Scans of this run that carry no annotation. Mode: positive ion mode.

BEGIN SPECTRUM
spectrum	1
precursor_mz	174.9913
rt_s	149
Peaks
(56.9630, 464); (82.9440, 392); (100.9886, 1101); (111.0068, 339); (111.0405, 674)
(114.9993, 527); (128.9848, 1527); (129.0171, 7363); (138.9624, 309); (139.0030, 5508)
(139.1347, 204); (142.9153, 977); (146.9589, 444); (147.0309, 6631); (156.9336, 1230)
(157.0142, 1941); (157.0375, 515); (174.9928, 10000)
END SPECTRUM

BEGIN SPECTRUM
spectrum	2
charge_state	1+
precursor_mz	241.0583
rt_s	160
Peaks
(58.0625, 177); (61.0396, 7969); (61.0805, 199); (62.0366, 412); (83.0515, 244)
(84.0338, 276); (98.9830, 223); (142.9482, 1070); (145.9153, 253); (176.8456, 590)
(181.0263, 10000); (181.0858, 142); (182.0232, 562); (186.8243, 261); (196.0980, 508)
(204.9068, 467); (220.9240, 470); (222.9231, 524)
END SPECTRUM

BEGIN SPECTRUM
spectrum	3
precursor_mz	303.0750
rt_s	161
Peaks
(123.0565, 7275); (123.1120, 97); (135.1141, 288); (254.0278, 975); (256.8875, 839)
(270.9220, 963); (303.0746, 10000)
END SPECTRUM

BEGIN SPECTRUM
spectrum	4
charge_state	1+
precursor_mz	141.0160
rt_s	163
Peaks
(55.0560, 4307); (69.0936, 877); (80.9435, 2561); (82.9452, 7705); (94.9969, 10000)
(95.0300, 454); (108.9769, 5488); (113.0086, 4656); (122.9141, 2983); (123.9243, 1116)
END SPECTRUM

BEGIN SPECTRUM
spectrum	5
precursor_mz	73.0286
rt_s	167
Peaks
(55.0541, 1329); (73.0286, 10000)
END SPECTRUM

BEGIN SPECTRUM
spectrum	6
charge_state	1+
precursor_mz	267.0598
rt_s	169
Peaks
(62.9791, 4080); (122.0681, 3625); (134.9414, 3379); (135.0179, 4866); (136.9341, 6738)
(136.9707, 419); (148.9897, 3916); (165.1124, 2942); (166.9395, 5347); (176.0408, 3840)
(177.0395, 3477); (178.9039, 541); (214.8006, 465); (230.9020, 1740); (231.9027, 2139)
(234.9090, 2080); (248.8912, 1506); (267.0596, 10000)
END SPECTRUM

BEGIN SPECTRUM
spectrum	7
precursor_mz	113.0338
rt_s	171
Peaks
(62.9837, 109); (68.9821, 166); (94.9399, 695); (94.9657, 74); (113.0344, 10000)
END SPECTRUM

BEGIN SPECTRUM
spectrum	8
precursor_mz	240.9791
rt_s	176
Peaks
(134.9404, 684); (142.9453, 4768); (196.9529, 2046); (198.0444, 406); (202.9499, 1008)
(204.8896, 581); (212.8854, 1871); (212.9406, 78); (212.9829, 703); (222.8928, 889)
(222.9336, 338); (226.7913, 223); (240.9807, 10000)
END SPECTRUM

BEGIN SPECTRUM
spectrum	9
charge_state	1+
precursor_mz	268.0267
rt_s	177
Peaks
(84.9568, 450); (86.0937, 170); (118.9243, 847); (132.1019, 810); (136.9318, 10000)
(137.0473, 183); (153.9574, 1818); (157.8968, 446); (169.9877, 718); (170.0477, 817)
(176.0666, 859); (203.9039, 595); (211.9281, 1133); (223.1357, 438); (232.8337, 612)
END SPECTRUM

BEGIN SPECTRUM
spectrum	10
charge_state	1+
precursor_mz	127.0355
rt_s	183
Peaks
(75.0033, 2910); (92.9914, 10000); (109.0238, 4795)
END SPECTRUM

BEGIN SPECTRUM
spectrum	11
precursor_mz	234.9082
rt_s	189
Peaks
(133.1030, 1149); (137.9237, 547); (188.1264, 1761); (188.1433, 680); (189.0091, 668)
(190.9436, 780); (198.8710, 806); (202.8403, 1088); (202.9300, 1093); (216.8462, 1593)
(216.8951, 2495); (218.9261, 1316); (234.9076, 10000)
END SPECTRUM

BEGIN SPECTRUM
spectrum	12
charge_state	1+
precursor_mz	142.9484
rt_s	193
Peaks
(55.0518, 3159); (62.9560, 2223); (72.9359, 6089); (74.9339, 7109); (74.9467, 3479)
(78.9514, 1123); (80.9982, 1624); (82.9444, 2695); (84.9579, 10000); (92.9773, 1984)
(94.9859, 1763); (99.0117, 7178); (110.9774, 2593); (122.9395, 2141); (126.0552, 4434)
(134.9374, 3394); (142.9496, 9395)
END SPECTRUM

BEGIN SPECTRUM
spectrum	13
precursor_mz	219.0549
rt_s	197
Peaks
(61.0397, 1135); (182.9373, 463); (186.8713, 401); (186.9964, 131); (187.8303, 110)
(200.8864, 1602); (200.9183, 927); (200.9561, 465); (200.9794, 641); (202.8606, 1064)
(202.8895, 211); (219.0575, 10000)
END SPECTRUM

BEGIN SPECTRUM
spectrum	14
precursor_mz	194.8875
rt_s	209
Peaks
(52.9193, 231); (56.9627, 337); (61.0393, 2091); (61.0707, 132); (91.0549, 2812)
(130.9628, 2008); (157.8074, 202); (162.9523, 943); (162.9697, 300); (162.9917, 1902)
(163.0193, 251); (176.9532, 954); (176.9917, 1377); (194.8910, 10000)
END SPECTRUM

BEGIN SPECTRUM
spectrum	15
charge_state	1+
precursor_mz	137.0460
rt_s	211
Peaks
(56.9656, 228); (60.9380, 178); (84.9576, 142); (88.9315, 171); (88.9777, 383)
(88.9972, 348); (92.0262, 105); (94.0405, 104); (102.9255, 393); (104.9618, 136)
(109.0480, 177); (110.0356, 1313); (118.9204, 5557); (119.0355, 493); (119.1424, 107)
(137.0463, 10000)
END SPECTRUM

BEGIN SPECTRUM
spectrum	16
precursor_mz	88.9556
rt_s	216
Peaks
(57.0690, 416); (59.0479, 163); (60.9503, 1920); (60.9871, 415); (67.9763, 1373)
(68.0143, 73); (74.9852, 437); (84.9603, 746); (86.9529, 376); (88.9530, 10000)
END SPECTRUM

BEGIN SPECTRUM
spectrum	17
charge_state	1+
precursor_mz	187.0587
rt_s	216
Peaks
(56.9654, 477); (70.9958, 434); (74.9314, 1537); (81.0307, 361); (84.9595, 555)
(118.9183, 2113); (122.9492, 1121); (136.9317, 10000); (138.9780, 667); (140.9278, 654)
(140.9624, 947); (143.0268, 445); (154.9442, 385); (154.9828, 486); (154.9955, 325)
(168.8900, 1332); (168.9887, 881); (187.0553, 2247)
END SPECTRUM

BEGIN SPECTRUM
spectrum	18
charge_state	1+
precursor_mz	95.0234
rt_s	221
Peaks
(56.9637, 4119); (56.9890, 243); (58.9524, 939); (62.9451, 1037); (62.9817, 7056)
(63.0168, 154); (64.9967, 1780); (75.0877, 285); (76.9272, 7651); (76.9480, 457)
(76.9723, 275); (76.9989, 10000); (77.0455, 414); (82.9809, 3108)
END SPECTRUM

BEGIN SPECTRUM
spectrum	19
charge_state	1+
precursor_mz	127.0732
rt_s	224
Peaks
(56.9927, 2175); (59.0117, 892); (62.9479, 641); (62.9810, 691); (75.0028, 967)
(76.9279, 3105); (76.9981, 2065); (79.0138, 4834); (84.9577, 3538); (89.0159, 1060)
(94.9770, 1320); (95.0079, 10000); (98.9382, 354); (109.0274, 7690); (109.0657, 122)
(118.9217, 2607); (118.9727, 187); (127.0701, 551)
END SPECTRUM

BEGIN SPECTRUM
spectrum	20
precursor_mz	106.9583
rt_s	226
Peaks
(59.0031, 1000); (74.9301, 10000); (75.0013, 1066); (77.0183, 2603); (78.9248, 531)
(78.9972, 1205); (88.9525, 3780); (88.9889, 820); (89.0149, 420); (93.0118, 1151)
(97.9552, 817); (106.9583, 5280)
END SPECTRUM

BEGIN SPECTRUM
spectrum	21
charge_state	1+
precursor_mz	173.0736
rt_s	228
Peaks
(68.9812, 8535); (69.0705, 4470); (82.9606, 1438); (84.9582, 836); (86.9904, 2330)
(98.9929, 8438); (100.0716, 424); (111.0471, 1307); (118.9205, 2480); (122.9457, 796)
(124.9604, 2600); (136.9318, 10000); (137.0480, 805); (140.9219, 1100); (140.9550, 891)
(141.0019, 845); (154.9793, 3352); (155.0560, 504)
END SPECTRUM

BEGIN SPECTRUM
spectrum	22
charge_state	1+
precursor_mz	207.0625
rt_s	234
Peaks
(61.0383, 2310); (80.9490, 6860); (82.9564, 1039); (84.9594, 10000); (120.9481, 1244)
(128.9876, 8672); (129.0196, 596); (133.1304, 1212); (145.0341, 2324); (156.9702, 3540)
(157.0105, 2461); (170.8575, 1545); (171.0465, 580); (171.1715, 703); (174.9380, 1012)
(174.9721, 1425); (177.1412, 2827); (189.1339, 794)
END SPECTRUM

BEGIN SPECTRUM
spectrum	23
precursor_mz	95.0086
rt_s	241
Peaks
(60.9839, 440); (62.9482, 505); (62.9792, 1143); (63.0223, 61); (67.0977, 450)
(75.0016, 1215); (76.9294, 940); (76.9638, 1312); (77.0005, 596); (86.9571, 971)
(92.9915, 94); (95.0082, 10000)
END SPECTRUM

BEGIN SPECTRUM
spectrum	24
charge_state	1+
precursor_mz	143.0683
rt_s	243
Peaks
(69.0695, 4089); (72.9584, 1270); (74.9313, 2146); (76.9274, 3313); (83.0088, 5825)
(84.9601, 10000); (92.9750, 998); (98.9860, 2043); (100.9571, 1653); (110.9810, 862)
END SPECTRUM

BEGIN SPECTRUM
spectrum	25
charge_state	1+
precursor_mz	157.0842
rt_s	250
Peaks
(74.9315, 5059); (76.9268, 3528); (84.9656, 1383); (86.9376, 886); (92.9033, 5562)
(92.9747, 1833); (95.0067, 10000); (95.0428, 500); (96.9364, 7988); (120.9551, 4731)
(138.9474, 6772)
END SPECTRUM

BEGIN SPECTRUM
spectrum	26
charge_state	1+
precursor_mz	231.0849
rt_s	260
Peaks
(60.9489, 1271); (84.9594, 1219); (85.0286, 4736); (134.9412, 1025); (150.9597, 345)
(158.8884, 108); (166.9570, 765); (173.0812, 1450); (173.1729, 259); (180.8808, 526)
(180.9713, 446); (182.9878, 605); (187.0072, 739); (187.0564, 560); (192.9028, 229)
(194.8955, 934); (212.9524, 310); (231.0849, 10000)
END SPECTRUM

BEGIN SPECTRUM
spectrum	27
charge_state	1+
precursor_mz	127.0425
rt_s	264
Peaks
(59.0062, 1646); (62.9830, 3792); (69.0318, 825); (70.9776, 932); (71.0472, 828)
(75.0020, 4539); (76.9278, 3242); (76.9986, 9487); (79.0139, 9771); (84.9592, 3025)
(92.9915, 2761); (94.9024, 1636); (94.9419, 959); (95.0075, 10000); (108.9447, 1339)
(109.0263, 2238); (110.0256, 1625); (118.9182, 1191)
END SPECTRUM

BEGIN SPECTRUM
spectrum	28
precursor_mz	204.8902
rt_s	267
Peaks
(68.9812, 1036); (90.9594, 1399); (130.8894, 368); (138.9828, 1016); (154.9747, 2494)
(155.0171, 196); (159.2097, 141); (160.9147, 850); (172.9127, 796); (172.9855, 4304)
(173.2232, 142); (174.9520, 1121); (186.8636, 691); (186.9530, 1655); (187.0008, 10000)
(187.0641, 313); (189.9874, 116); (204.8909, 6025)
END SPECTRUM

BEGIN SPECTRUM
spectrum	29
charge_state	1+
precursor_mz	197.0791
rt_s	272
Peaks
(84.9612, 1454); (96.9959, 1527); (98.9827, 1823); (129.0400, 1771); (130.9540, 1338)
(132.8986, 1455); (135.0389, 2355); (136.9319, 3269); (145.9066, 4636); (146.9585, 10000)
(149.0166, 4431); (152.8708, 1381); (164.9425, 1307); (164.9712, 1787); (178.8980, 4436)
(178.9316, 1383); (178.9723, 3838); (179.9052, 2883)
END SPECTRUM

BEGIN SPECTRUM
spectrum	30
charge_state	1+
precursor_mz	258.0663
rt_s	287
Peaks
(55.9790, 2311); (83.9763, 2292); (128.0035, 10000); (130.9061, 485); (142.9325, 2367)
(145.9674, 1189); (155.9932, 2072); (158.0099, 568); (193.9354, 910); (194.8594, 2600)
(200.0598, 7148); (201.1322, 3572); (210.0446, 671); (240.7602, 379); (240.8703, 1113)
(253.9922, 3533); (254.0225, 485); (258.0654, 9775)
END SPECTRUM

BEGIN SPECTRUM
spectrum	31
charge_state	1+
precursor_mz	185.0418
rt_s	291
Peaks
(69.0682, 1528); (74.9321, 1624); (90.0571, 1948); (110.9559, 1294); (118.9714, 1399)
(120.9531, 4563); (122.9697, 5176); (124.9710, 1183); (126.9305, 2427); (135.0211, 1671)
(136.9848, 10000); (148.9597, 3013); (152.9046, 1329); (152.9781, 5454); (166.9597, 3271)
(166.9948, 3386); (174.8790, 1523); (176.8750, 2251)
END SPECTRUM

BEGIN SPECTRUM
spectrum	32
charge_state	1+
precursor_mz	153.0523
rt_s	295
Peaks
(74.9323, 2898); (75.0016, 1412); (84.9604, 4907); (88.9531, 10000); (90.9931, 5366)
(102.9442, 6641); (102.9938, 2201); (104.9590, 5776); (105.0093, 5752); (118.9216, 2747)
(120.9527, 4688); (120.9757, 1372); (121.0040, 2249); (122.9698, 7896); (135.0193, 1495)
(135.1019, 1343); (135.9404, 1422); (136.9328, 3916)
END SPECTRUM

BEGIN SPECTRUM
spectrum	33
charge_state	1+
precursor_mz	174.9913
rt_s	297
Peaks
(56.9655, 2661); (60.9842, 432); (82.9798, 867); (84.0824, 621); (84.9376, 681)
(84.9601, 10000); (86.9613, 488); (98.9601, 687); (100.9905, 1713); (102.9731, 492)
(118.9196, 335); (127.9239, 519); (128.9872, 1644); (142.9488, 761); (144.0801, 754)
(154.9671, 2205); (154.9914, 301); (156.9956, 360)
END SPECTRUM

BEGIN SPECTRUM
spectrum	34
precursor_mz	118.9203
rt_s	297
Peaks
(57.0204, 184); (58.9532, 370); (68.9801, 455); (74.9340, 168); (84.9580, 992)
(85.9627, 334); (86.9577, 2230); (86.9911, 166); (88.9978, 359); (90.9019, 579)
(90.9782, 657); (90.9858, 630); (91.9318, 387); (100.9316, 201); (100.9637, 157)
(101.0084, 10000); (101.0614, 261); (118.9211, 4536)
END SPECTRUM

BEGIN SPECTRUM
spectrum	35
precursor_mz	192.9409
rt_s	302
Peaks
(84.9578, 604); (128.9664, 1897); (128.9886, 158); (135.0011, 1445); (146.9781, 1503)
(147.0191, 129); (147.0658, 416); (160.9834, 2109); (161.0108, 957); (164.8978, 3647)
(164.9407, 332); (174.9892, 4534); (174.9984, 3831); (175.0298, 547); (175.0529, 132)
(175.0978, 1143); (183.9024, 3655); (192.9396, 10000)
END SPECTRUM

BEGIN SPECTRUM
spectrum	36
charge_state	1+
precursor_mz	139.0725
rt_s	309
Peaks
(68.0494, 220); (68.9841, 449); (70.9798, 310); (74.9312, 10000); (74.9564, 276)
(76.9275, 392); (77.0173, 1639); (83.0483, 269); (88.9522, 788); (89.0188, 380)
(91.0335, 638); (93.0456, 529); (106.9555, 444); (107.0303, 895); (120.9246, 848)
(120.9525, 1998); (121.0031, 364); (134.9453, 948)
END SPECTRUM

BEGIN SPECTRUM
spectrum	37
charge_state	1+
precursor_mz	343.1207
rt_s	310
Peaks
(115.0098, 1461); (157.0856, 1154); (171.0315, 903); (173.0490, 5410); (189.0420, 856)
(194.8625, 930); (209.0262, 10000); (256.8770, 534); (263.0179, 424); (270.8593, 945)
(270.9431, 1622); (275.1187, 809); (278.9265, 936); (288.8793, 1027); (292.8738, 601)
(305.1183, 608); (305.8312, 781); (307.1446, 6758)
END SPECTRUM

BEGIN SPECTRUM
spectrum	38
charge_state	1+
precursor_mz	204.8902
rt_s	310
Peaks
(58.9610, 884); (84.9601, 2402); (85.0280, 609); (97.1032, 626); (101.0240, 1176)
(112.9895, 671); (124.9652, 951); (130.8915, 1158); (138.9798, 1123); (140.9249, 1681)
(140.9603, 1416); (147.0222, 936); (154.9759, 10000); (160.8976, 1193); (168.9904, 1913)
(172.9346, 688); (172.9825, 696); (177.8996, 773)
END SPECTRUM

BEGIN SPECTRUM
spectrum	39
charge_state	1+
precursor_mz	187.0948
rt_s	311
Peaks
(56.0484, 353); (69.0715, 1170); (72.0791, 539); (74.0598, 5303); (84.9597, 1604)
(90.9596, 1438); (96.0787, 810); (107.0809, 395); (112.0987, 946); (114.0921, 8389)
(118.9206, 1121); (124.0829, 257); (136.9018, 1967); (136.9312, 3616); (136.9623, 105)
(137.1658, 209); (138.9789, 304); (187.0936, 10000)
END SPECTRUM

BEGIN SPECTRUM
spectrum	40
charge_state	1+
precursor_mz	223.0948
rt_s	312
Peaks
(84.9615, 10000); (125.0196, 1377); (127.0029, 2401); (130.9633, 4917); (131.0299, 1661)
(133.0451, 3965); (146.0657, 1635); (160.9001, 3157); (169.8511, 1693); (172.9306, 1454)
(173.1044, 1700); (181.9075, 5298); (190.9020, 2200); (191.0866, 1920); (196.8919, 3359)
(199.8991, 2094); (204.8885, 1715); (223.0929, 5474)
END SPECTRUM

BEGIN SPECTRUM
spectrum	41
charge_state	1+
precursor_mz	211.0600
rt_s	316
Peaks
(74.9303, 1635); (84.9599, 10000); (92.9937, 2373); (112.9896, 1667); (113.0222, 1670)
(119.9264, 3262); (132.9016, 1381); (146.9566, 1718); (160.9749, 1605); (164.9698, 2932)
(165.8865, 4431); (167.0414, 1624); (171.0320, 1963); (174.8770, 3372); (178.9568, 2258)
(192.9671, 2974); (193.0135, 5181); (193.1011, 1791)
END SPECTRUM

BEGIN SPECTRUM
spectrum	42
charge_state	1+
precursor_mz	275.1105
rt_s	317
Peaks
(80.9463, 653); (84.9595, 833); (145.0161, 558); (146.1693, 578); (157.1365, 548)
(164.9856, 680); (202.8005, 639); (206.7999, 633); (206.9025, 707); (206.9340, 407)
(220.8833, 790); (221.0184, 472); (224.9119, 1354); (231.0862, 3801); (233.8871, 1028)
(242.9135, 462); (248.8690, 1199); (275.1126, 10000)
END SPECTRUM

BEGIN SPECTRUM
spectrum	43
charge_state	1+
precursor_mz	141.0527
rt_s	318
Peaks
(60.9845, 3760); (62.9520, 2825); (67.0544, 2008); (70.9778, 2094); (71.0487, 5449)
(71.0656, 715); (71.0818, 146); (76.9273, 10000); (82.9439, 925); (84.9621, 2181)
(87.9788, 1737); (90.9024, 1332); (90.9758, 3770); (96.9276, 4631); (122.9205, 2803)
(122.9480, 1580); (122.9690, 2710); (122.9968, 489)
END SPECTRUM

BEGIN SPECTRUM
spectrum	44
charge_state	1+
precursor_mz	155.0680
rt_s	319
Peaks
(62.9813, 823); (66.9873, 637); (68.9811, 743); (74.9311, 1054); (79.0118, 1006)
(84.9610, 2263); (87.9513, 767); (90.9025, 2098); (92.9908, 1118); (95.0091, 10000)
(106.9528, 709); (109.0820, 1234); (118.9203, 1111); (122.0933, 608); (123.0019, 898)
(124.9672, 1422); (136.9299, 4895); (140.9599, 714)
END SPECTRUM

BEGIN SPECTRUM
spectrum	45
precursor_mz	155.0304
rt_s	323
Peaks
(78.9864, 483); (84.9625, 638); (90.9784, 163); (95.0081, 684); (120.9498, 925)
(122.9305, 5688); (123.0043, 10000); (124.9632, 207); (127.0305, 200); (132.0192, 320)
(136.8851, 252); (136.9306, 4858); (136.9867, 385); (137.0050, 1078); (138.9844, 242)
(145.9288, 690); (145.9488, 680); (155.0296, 7666)
END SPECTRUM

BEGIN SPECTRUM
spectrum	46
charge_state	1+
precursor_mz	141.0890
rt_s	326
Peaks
(76.9272, 10000); (78.9528, 1879); (78.9640, 1566); (79.0113, 3264); (80.9466, 1305)
(82.9437, 566); (84.9581, 2415); (93.0123, 1082); (96.9275, 1490); (106.0508, 1996)
(108.9553, 1224); (109.0248, 4478); (116.9837, 1450); (118.9158, 546); (122.9112, 1658)
(122.9480, 3499); (128.9077, 1656); (134.9416, 1387)
END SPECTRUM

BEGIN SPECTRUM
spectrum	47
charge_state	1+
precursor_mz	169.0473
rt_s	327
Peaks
(58.9527, 961); (68.9837, 361); (76.9267, 226); (80.9936, 636); (84.9605, 221)
(89.9589, 299); (103.0168, 611); (104.9408, 291); (107.0852, 321); (108.9767, 890)
(118.9207, 5381); (118.9803, 431); (119.0111, 1427); (125.0273, 1310); (133.0245, 1656)
(136.9322, 10000); (151.0081, 648); (158.9202, 1049)
END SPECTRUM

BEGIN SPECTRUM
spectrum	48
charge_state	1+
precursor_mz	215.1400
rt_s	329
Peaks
(55.0519, 1740); (83.0835, 3464); (84.9596, 8550); (118.9192, 4587); (133.0603, 2976)
(136.9325, 10000); (140.9175, 6050); (145.0610, 4485); (146.9232, 1327); (151.0239, 1497)
(169.0177, 2771); (169.0346, 3259); (170.9521, 1591); (178.9474, 2445); (182.9706, 1431)
(182.9977, 1279); (196.9875, 2844); (215.1410, 2301)
END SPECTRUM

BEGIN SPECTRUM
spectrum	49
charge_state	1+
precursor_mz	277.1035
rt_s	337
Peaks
(99.0460, 1525); (100.9896, 3450); (124.9877, 957); (143.0021, 1030); (145.0177, 9951)
(162.9350, 1226); (169.0194, 3071); (189.0434, 10000); (198.9293, 1237); (199.0182, 1293)
(226.9103, 2390); (226.9274, 1577); (231.0491, 1104); (233.0689, 6621); (240.9146, 1191)
(244.9180, 1390); (259.0851, 1433); (259.1141, 1859)
END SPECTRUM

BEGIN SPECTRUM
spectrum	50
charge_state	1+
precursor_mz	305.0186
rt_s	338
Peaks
(82.9793, 640); (127.0026, 888); (136.9267, 474); (140.9877, 401); (150.9709, 2737)
(155.0043, 1519); (169.0195, 4688); (188.9293, 758); (197.0125, 10000); (198.9920, 1289)
(215.0273, 1315); (226.9529, 480); (236.8624, 582); (259.0099, 602); (261.1284, 1877)
(268.9025, 723); (273.0945, 625); (287.1276, 7070)
END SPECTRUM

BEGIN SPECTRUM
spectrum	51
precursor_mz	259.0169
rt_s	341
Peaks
(80.9466, 937); (141.0891, 4919); (169.0119, 1136); (194.8555, 696); (194.9353, 409)
(208.9247, 1825); (212.9164, 1046); (215.0204, 432); (218.8590, 244); (223.1546, 295)
(226.8582, 1333); (226.8847, 2996); (226.9568, 992); (231.0548, 1240); (240.8960, 306)
(240.9258, 1365); (249.8985, 794); (259.0204, 10000)
END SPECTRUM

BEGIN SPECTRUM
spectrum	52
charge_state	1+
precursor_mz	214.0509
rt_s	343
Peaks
(55.9316, 2712); (57.0680, 3103); (58.0655, 3582); (84.9598, 2820); (118.9183, 4592)
(135.9434, 818); (150.9136, 5801); (151.9402, 3347); (163.9339, 1455); (167.9999, 10000)
(168.0702, 275); (169.1355, 1770); (177.9819, 6543); (178.1269, 407); (181.8798, 1339)
(182.9471, 395); (196.1665, 3689); (196.8536, 4607)
END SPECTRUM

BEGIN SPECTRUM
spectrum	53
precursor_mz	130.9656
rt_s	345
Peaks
(58.9516, 164); (72.9858, 211); (84.9604, 10000); (85.0933, 104); (86.9737, 490)
(87.0108, 358); (102.9417, 119); (117.0388, 506); (130.9665, 3682)
END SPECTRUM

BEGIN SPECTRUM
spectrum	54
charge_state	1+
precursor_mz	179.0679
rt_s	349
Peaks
(59.0084, 2986); (68.9808, 2451); (83.0112, 2952); (84.9606, 6982); (87.0192, 5752)
(101.0093, 3723); (103.9561, 4641); (107.0715, 2739); (116.9289, 2695); (116.9922, 10000)
(117.0292, 9336); (131.0092, 9536); (136.9161, 2332); (148.9651, 3115); (160.9424, 3521)
(160.9753, 4131); (161.0200, 2852); (170.8805, 2473)
END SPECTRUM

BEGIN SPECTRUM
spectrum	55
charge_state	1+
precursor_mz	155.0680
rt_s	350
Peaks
(58.9535, 662); (62.9837, 962); (64.9986, 904); (72.9388, 640); (76.9978, 692)
(84.9596, 560); (90.9041, 1230); (90.9823, 1321); (92.9919, 3337); (95.0083, 10000)
(100.9906, 933); (105.0022, 1544); (106.9562, 442); (122.9290, 1772); (123.0029, 3955)
(124.9640, 1846); (136.9326, 3689); (137.0080, 893)
END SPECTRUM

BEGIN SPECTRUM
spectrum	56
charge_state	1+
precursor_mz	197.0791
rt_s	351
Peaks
(57.0703, 1202); (74.9311, 1322); (84.9595, 5566); (102.9709, 2329); (113.9597, 1250)
(117.0297, 3101); (128.9596, 3777); (138.9597, 1114); (141.9244, 2822); (146.9590, 10000)
(147.0402, 2124); (148.9635, 2485); (164.9350, 1758); (164.9577, 2588); (169.9157, 3132)
(178.9039, 3306); (178.9747, 2030); (197.0762, 3298)
END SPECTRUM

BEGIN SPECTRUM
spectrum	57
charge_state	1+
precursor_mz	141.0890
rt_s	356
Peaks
(64.9326, 6724); (76.9276, 3770); (79.0135, 10000); (79.0463, 372); (80.0576, 1048)
(96.0827, 3572); (109.0241, 7012)
END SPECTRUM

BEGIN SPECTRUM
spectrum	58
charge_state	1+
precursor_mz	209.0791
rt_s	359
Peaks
(58.0647, 1027); (84.9614, 1093); (119.8575, 411); (130.9641, 1210); (144.9599, 1382)
(151.0739, 914); (158.9884, 475); (162.9493, 599); (172.9536, 1317); (173.0266, 107)
(176.9616, 547); (186.8268, 404); (198.8771, 496); (209.0765, 10000)
END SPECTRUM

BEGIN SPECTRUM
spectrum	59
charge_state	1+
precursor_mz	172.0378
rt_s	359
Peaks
(84.9589, 2203); (93.9648, 2401); (105.9599, 10000); (109.9917, 5776); (111.0830, 4026)
(116.9329, 4736); (122.9103, 4224); (123.9394, 6660); (123.9671, 6270); (124.9661, 4233)
(125.9565, 2377); (128.0603, 2612); (134.9385, 8301); (135.0714, 5488); (139.9271, 6274)
(139.9522, 7500); (141.9690, 3464); (154.9757, 3955)
END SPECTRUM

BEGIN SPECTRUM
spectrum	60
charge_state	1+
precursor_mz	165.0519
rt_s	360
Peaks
(56.9423, 1794); (73.0036, 1133); (84.9570, 2861); (86.9552, 1969); (88.9689, 6699)
(97.9538, 2025); (100.9333, 6426); (100.9717, 1166); (102.9703, 3000); (103.0146, 10000)
(110.0349, 1202); (117.0283, 2625); (132.9024, 4814); (132.9589, 1548); (133.0283, 2629)
(146.9359, 1625); (146.9595, 3083); (147.0038, 3147)
END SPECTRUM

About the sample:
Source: Mus musculus
Acquired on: 6545 Q-TOF LC/MS
Sample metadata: health: ARDS (acute respiratory distress syndrome); extract: chloroform-methanol-water (1:3:1); latitude and longitude as deposited: 40.00 N, 83.02 W; material: bronchoalveolar lavage fluid; treatment: LPS, no vesicle treatment
Dataset: Untargeted metabolomics of mice BALF (treatment of ARDS with EVs)
Keywords: BALF, Mouse, ARDS, Lung inflammation, Extracellular vesicles
